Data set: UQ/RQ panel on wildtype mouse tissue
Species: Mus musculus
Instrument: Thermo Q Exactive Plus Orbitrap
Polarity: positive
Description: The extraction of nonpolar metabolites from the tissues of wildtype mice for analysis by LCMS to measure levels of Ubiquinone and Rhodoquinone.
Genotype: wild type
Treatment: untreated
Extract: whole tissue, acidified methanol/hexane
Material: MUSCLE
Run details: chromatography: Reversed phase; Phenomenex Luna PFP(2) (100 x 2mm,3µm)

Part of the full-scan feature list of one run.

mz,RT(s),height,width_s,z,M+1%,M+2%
966.742,456,2.1e4,14,-,-,-
947.712,456,3.5e4,6,-,-,-
785.585,456,3.1e4,3,-,-,-
798.664,456,2.4e4,6,-,-,-
653.465,457,2.4e4,5,-,-,-
672.536,458,2.1e4,9,-,-,-
803.612,458,2.9e4,8,-,-,-
691.493,458,2.3e4,4,-,-,-
853.608,458,2.3e4,10,-,-,-
856.742,459,5.4e4,3,-,-,-
621.438,459,5.2e4,9,1,38,-
926.713,459,5.1e4,4,-,-,-
757.593,459,4.7e4,47,-,-,-
814.647,459,4.4e4,5,-,-,-
785.573,459,4.2e4,20,-,-,-
796.661,459,3.6e4,13,-,-,-
802.600,459,3.3e4,7,-,-,-
930.680,459,3.2e4,22,-,-,-
961.717,459,3.0e4,17,-,-,-
643.371,459,2.9e4,8,-,-,-
793.560,459,2.9e4,14,-,-,-
629.619,459,2.8e4,14,-,-,-
761.580,459,2.8e4,22,-,-,-
902.667,459,2.6e4,4,-,-,-
836.572,459,2.4e4,17,-,-,-
830.613,459,2.2e4,8,-,-,-
849.599,459,2.1e4,17,-,-,-
667.460,459,2.1e4,10,-,-,-
844.723,459,2.1e4,7,-,-,-
901.693,460,3.2e4,12,-,-,-
880.611,461,3.0e4,5,-,-,-
825.577,461,2.7e4,10,-,-,-
900.686,461,2.6e4,5,-,-,-
784.616,461,2.1e4,18,-,-,-
616.590,462,4.6e4,135,-,-,-
967.703,462,3.4e4,7,1,55,-
955.712,462,2.6e4,9,1,83,-
640.586,462,2.5e4,34,1,56,-
701.400,463,5.4e4,23,-,-,-
926.700,463,4.9e4,16,-,-,-
843.695,463,4.7e4,22,-,-,-
827.598,463,4.5e4,12,1,60,-
696.656,463,4.3e4,28,-,-,-
833.439,463,4.1e4,21,1,50,-
955.724,463,4.1e4,14,-,-,-
963.721,463,4.0e4,7,-,-,-
629.479,463,3.9e4,49,-,-,-
864.627,463,3.7e4,34,-,-,-
837.592,463,3.6e4,22,-,-,-
880.637,463,3.6e4,23,-,-,-
812.633,463,3.5e4,16,-,-,-
655.482,463,3.3e4,15,-,-,-
688.529,463,3.2e4,31,-,-,-
797.649,463,3.2e4,17,-,-,-
856.632,463,3.2e4,12,-,-,-
683.432,463,3.2e4,12,-,-,-
900.780,463,3.2e4,17,-,-,-
809.562,463,3.1e4,8,-,-,-
971.732,463,3.0e4,11,-,-,-
902.684,463,3.0e4,4,-,-,-
879.760,463,3.0e4,11,-,-,-
774.568,463,3.0e4,36,-,-,-
666.643,463,3.0e4,26,-,-,-
798.671,463,2.8e4,28,-,-,-
643.354,463,2.8e4,12,-,-,-
862.748,463,2.6e4,26,-,-,-
970.728,463,2.6e4,33,-,-,-
762.558,463,2.5e4,12,-,-,-
844.721,463,2.5e4,4,-,-,-
635.439,463,2.5e4,9,-,-,-
646.456,463,2.5e4,14,-,-,-
609.357,463,2.4e4,32,-,-,-
618.621,463,2.4e4,32,-,-,-
831.625,463,2.2e4,12,-,-,-
674.498,463,2.2e4,31,-,-,-
768.617,463,2.0e4,10,-,-,-
792.553,463,2.5e4,4,-,-,-
877.621,463,2.1e4,12,-,-,-
638.612,464,3.5e4,58,-,-,-
882.674,465,5.2e4,6,-,-,-
829.608,465,2.7e4,7,-,-,-
635.451,465,2.2e4,7,-,-,-
964.724,465,2.0e4,16,-,-,-
605.411,466,3.2e4,10,-,-,-
745.516,466,2.4e4,10,-,-,-
697.656,466,2.1e4,21,-,-,-
723.501,466,2.1e4,44,-,-,-
671.474,467,2.9e4,8,-,-,-
766.523,467,2.4e4,22,-,-,-
888.755,468,3.2e4,6,-,-,-
853.722,468,3.0e4,34,-,-,-
961.719,468,2.8e4,22,-,-,-
877.737,468,2.6e4,4,-,-,-
672.517,468,2.2e4,14,-,-,-
798.664,468,2.2e4,6,-,-,-
671.467,469,3.3e4,20,-,-,-
655.385,469,2.8e4,30,-,-,-
681.487,469,2.2e4,6,-,-,-
649.448,469,4.5e4,44,-,-,-
814.642,469,4.2e4,20,-,-,-
